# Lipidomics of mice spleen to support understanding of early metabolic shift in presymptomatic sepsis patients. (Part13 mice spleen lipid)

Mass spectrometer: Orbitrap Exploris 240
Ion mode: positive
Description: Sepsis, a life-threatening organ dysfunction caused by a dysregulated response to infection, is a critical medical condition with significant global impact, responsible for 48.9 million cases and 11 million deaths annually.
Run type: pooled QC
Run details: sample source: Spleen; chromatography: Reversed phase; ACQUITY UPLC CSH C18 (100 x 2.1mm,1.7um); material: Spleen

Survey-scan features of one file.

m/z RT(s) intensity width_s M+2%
943.302 755 5.5e5 12 -
357.067 755 6.4e5 10 -
964.301 757 5.7e6 11 88
785.654 758 1.2e6 14 -
300.145 758 5.5e5 39 -
967.300 760 3.0e6 10 23
936.271 761 8.5e5 8 -
780.590 761 6.0e5 14 -
1045.297 764 2.5e6 12 -
990.188 764 1.9e6 10 -
989.184 764 1.4e6 11 -
1010.252 764 1.3e6 13 -
1010.168 764 6.9e5 12 -
1026.283 764 5.7e6 12 -
1029.283 764 3.2e6 12 27
991.183 764 2.2e6 12 -
1011.252 766 1.4e6 13 -
847.313 766 5.2e5 12 -
1044.298 766 5.1e6 13 -
1046.295 766 9.7e5 12 -
741.195 768 7.4e6 12 57
846.310 768 7.1e5 10 -
796.585 768 7.1e6 12 15
990.236 768 2.6e6 14 -
818.566 768 5.1e5 13 -
949.199 770 6.5e5 12 -
668.263 774 1.4e6 11 38
548.540 775 5.4e5 11 -
566.551 776 9.1e5 12 -
838.633 778 7.8e5 17 -
864.648 780 1.0e6 18 20
1018.266 780 9.4e5 8 -
1011.326 782 1.2e6 15 45
1031.280 782 7.9e5 9 -
994.188 782 6.2e5 8 -
1028.283 783 4.9e6 8 -
1005.166 783 4.9e6 8 87
991.186 783 3.8e6 8 35
990.189 783 3.6e6 8 -
967.211 783 2.8e6 8 -
989.187 783 2.8e6 8 -
877.160 783 1.1e6 8 -
878.161 783 1.0e6 8 47
814.633 783 3.0e6 12 16
1049.210 783 2.5e6 7 -
971.207 783 1.3e6 8 21
1148.309 783 1.1e6 7 -
1010.325 783 1.1e6 16 -
1065.134 783 9.2e5 7 -
1028.183 783 6.6e5 6 57
1072.234 784 3.0e6 8 -
1104.264 784 2.4e6 8 -
1086.250 784 1.9e6 8 85
1075.233 784 1.7e6 8 25
1066.134 784 1.1e6 7 61
1050.155 784 7.5e5 8 -
1105.172 784 5.9e5 5 59
1027.182 784 5.9e5 7 -
1051.152 785 1.1e6 8 50
1043.225 785 8.2e5 5 -
1042.226 785 7.0e5 6 -
891.211 785 6.6e5 5 75
1161.231 785 5.2e5 6 -
1119.225 786 1.9e6 6 56
1117.228 786 5.8e5 5 -
610.541 787 4.7e6 5 8
1163.289 787 2.2e6 4 78
1162.289 787 1.9e6 4 -
1118.223 787 1.6e6 6 -
631.470 787 1.1e6 3 -
1176.295 787 1.0e6 5 -
708.511 787 8.7e5 6 -
1140.254 787 6.8e5 6 -
819.190 787 5.0e5 4 -
834.257 787 4.3e6 5 -
835.258 787 3.7e6 4 -
1255.189 787 3.5e6 5 84
836.256 787 3.2e6 4 26
1058.256 787 2.6e6 6 -
802.285 787 2.2e6 3 -
615.496 787 2.2e6 5 -
795.182 787 2.0e6 3 -
663.454 787 1.5e6 8 -
800.271 787 1.5e6 3 -
1224.324 787 1.5e6 4 49
797.181 787 1.2e6 3 -
1223.327 787 1.2e6 5 -
954.265 787 1.0e6 3 -
840.651 787 1.0e6 6 -
684.204 787 9.4e5 4 -
1283.215 787 7.9e5 3 -
1224.248 787 6.6e5 3 -
774.567 787 6.6e5 5 -
651.145 788 4.9e6 3 -
1190.316 788 4.1e6 5 -
1310.250 788 2.8e6 4 -
1254.188 788 2.5e6 6 -
870.310 788 1.5e6 3 -
1315.248 788 8.3e5 4 -
824.652 789 2.4e6 4 -
1194.313 789 2.1e6 5 -
1118.351 790 7.4e6 6 -
1057.286 790 4.9e6 5 -
1098.321 790 4.8e6 5 -
1073.112 791 7.2e6 5 -
371.101 791 7.1e6 4 -
429.088 791 4.8e6 5 -
268.082 791 4.1e6 5 -
268.581 791 3.5e6 5 -
430.089 791 2.9e6 5 -
268.830 791 2.8e6 5 -
268.072 791 2.7e6 5 -
415.037 791 2.5e6 5 -
268.822 791 2.1e6 5 -
341.018 791 1.6e6 6 -
225.043 791 5.2e6 4 -
445.120 791 5.1e6 3 -
268.331 791 3.7e6 5 -
308.026 791 3.6e6 5 -
1086.323 791 2.6e6 8 -
227.022 791 2.5e6 5 -
281.051 791 2.1e6 6 -
266.999 791 2.1e6 3 -
227.451 791 1.8e6 6 -
1106.335 792 3.6e6 6 -
388.394 792 3.0e6 24 -
1113.334 793 6.5e6 7 -
1026.282 793 6.7e6 8 67
972.207 793 2.0e6 4 -
812.472 793 1.8e6 3 -
992.190 793 1.6e6 3 -
834.257 794 5.8e6 5 62
876.303 794 4.9e6 3 49
641.511 794 3.7e6 3 -
1006.167 794 2.0e6 4 -
890.319 794 1.6e6 3 -
818.278 794 1.1e6 5 -
625.237 795 2.9e6 4 -
626.235 795 2.4e6 3 -
803.591 795 1.9e6 8 -
1087.324 795 1.5e6 5 -
618.582 795 1.5e6 2 -
808.719 795 1.2e6 3 -
1010.325 795 1.9e6 3 46
1160.232 795 1.9e6 3 -
766.573 795 1.2e6 9 -
928.266 795 9.8e5 6 -
796.088 795 8.2e5 8 -
818.100 795 8.1e5 4 -
794.211 795 7.9e5 6 -
799.669 796 2.6e6 5 -
780.590 796 2.4e6 5 -
1161.234 796 2.2e6 3 -
1104.174 796 1.5e6 3 77
761.561 796 1.3e6 5 -
823.605 796 1.2e6 6 -
816.100 796 1.1e6 7 -
857.631 796 9.0e5 6 -
773.654 796 2.2e6 5 -
757.227 796 1.3e6 4 -
779.245 796 1.2e6 5 -
822.603 796 1.0e6 8 -
802.246 796 9.3e5 3 -
628.195 796 9.1e5 21 -
861.631 796 7.9e5 7 -
1296.343 797 7.1e6 4 -
952.261 797 2.4e6 3 73
796.584 797 1.4e6 8 -
777.575 797 1.4e6 7 -
1353.407 797 1.3e6 5 69
834.616 797 1.2e6 5 -
808.595 797 1.1e6 8 -
830.734 797 1.0e6 5 -
776.012 797 1.0e6 7 -
389.397 797 9.1e5 19 -
1029.175 797 7.4e5 3 -
795.960 797 6.7e5 3 -
1222.325 798 4.5e6 4 -
813.685 798 3.0e6 5 -
1016.266 798 2.9e6 7 -
1029.283 798 2.5e6 8 -
797.588 798 1.5e6 5 -
776.617 798 1.3e6 4 -
819.602 798 1.1e6 7 -
799.592 798 1.1e6 6 -
803.475 798 1.0e6 5 -
825.107 798 1.0e6 9 -
780.684 798 9.9e5 4 -
759.228 798 8.4e5 4 -
1352.406 798 8.0e5 4 -
1122.220 798 6.5e5 5 -
1023.219 798 6.2e5 4 -
973.205 798 5.6e5 5 -
1223.326 798 5.5e6 3 66
808.666 798 3.1e6 4 -
830.650 798 2.4e6 3 -
772.581 798 1.8e6 5 -
743.549 798 1.3e6 3 -
775.907 798 1.3e6 4 -
748.557 798 1.3e6 5 -
